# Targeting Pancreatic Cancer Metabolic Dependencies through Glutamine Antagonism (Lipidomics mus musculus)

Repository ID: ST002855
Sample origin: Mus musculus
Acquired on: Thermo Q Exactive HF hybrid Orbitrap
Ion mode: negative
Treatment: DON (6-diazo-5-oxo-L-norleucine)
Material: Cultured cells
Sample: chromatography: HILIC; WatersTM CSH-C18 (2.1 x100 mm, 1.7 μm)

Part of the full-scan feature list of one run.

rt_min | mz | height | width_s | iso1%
11.96 | 596.8937 | 6.8e3 | 14 | -
11.96 | 908.4476 | 6.6e3 | 10 | -
11.96 | 609.9017 | 6.1e3 | 9 | -
11.98 | 716.5238 | 4.7e4 | 9 | 38
11.98 | 926.5359 | 4.2e4 | 12 | 41
11.98 | 848.5194 | 4.0e4 | 12 | 48
11.98 | 844.5324 | 3.3e4 | 12 | 46
11.98 | 1008.5388 | 2.3e4 | 13 | 66
11.98 | 722.5135 | 1.8e4 | 16 | 43
11.98 | 933.4968 | 1.7e4 | 10 | 32
11.98 | 916.5074 | 1.7e4 | 12 | 40
11.98 | 834.5040 | 1.5e4 | 13 | 45
11.98 | 790.1708 | 1.1e4 | 12 | 46
11.98 | 1036.5695 | 1.1e4 | 12 | 94
11.98 | 1090.5418 | 1.1e4 | 12 | 68
11.98 | 824.4754 | 1.0e4 | 13 | 59
11.98 | 1076.5256 | 7.2e3 | 12 | 48
12.01 | 878.5130 | 9.6e3 | 12 | 44
12.01 | 850.4903 | 9.5e3 | 13 | -
12.01 | 861.5239 | 9.2e3 | 12 | -
12.01 | 1098.5403 | 6.2e3 | 14 | -
12.01 | 1012.5245 | 6.2e3 | 10 | -
12.05 | 418.9376 | 6.2e3 | 8 | -
12.07 | 774.5663 | 6.1e4 | 12 | 50
12.07 | 760.5503 | 1.1e4 | 12 | 38
12.07 | 738.5085 | 8.8e3 | 14 | 51
12.09 | 762.5087 | 3.7e4 | 10 | 51
12.14 | 553.8749 | 3.0e4 | 5 | -
12.14 | 773.5347 | 1.3e4 | 16 | -
12.14 | 422.9318 | 9.7e3 | 17 | -
12.14 | 651.9125 | 7.5e3 | 17 | -
12.14 | 655.9434 | 6.3e3 | 27 | -
12.16 | 850.5973 | 6.1e4 | 11 | 47
12.16 | 836.5817 | 9.1e3 | 9 | 50
12.16 | 592.5062 | 7.7e3 | 9 | -
12.16 | 748.5293 | 6.4e3 | 11 | 58
12.18 | 969.5695 | 4.9e4 | 9 | 55
12.18 | 554.4789 | 3.7e4 | 9 | 35
12.18 | 826.5613 | 3.2e4 | 9 | 57
12.18 | 911.5662 | 2.8e4 | 9 | 69
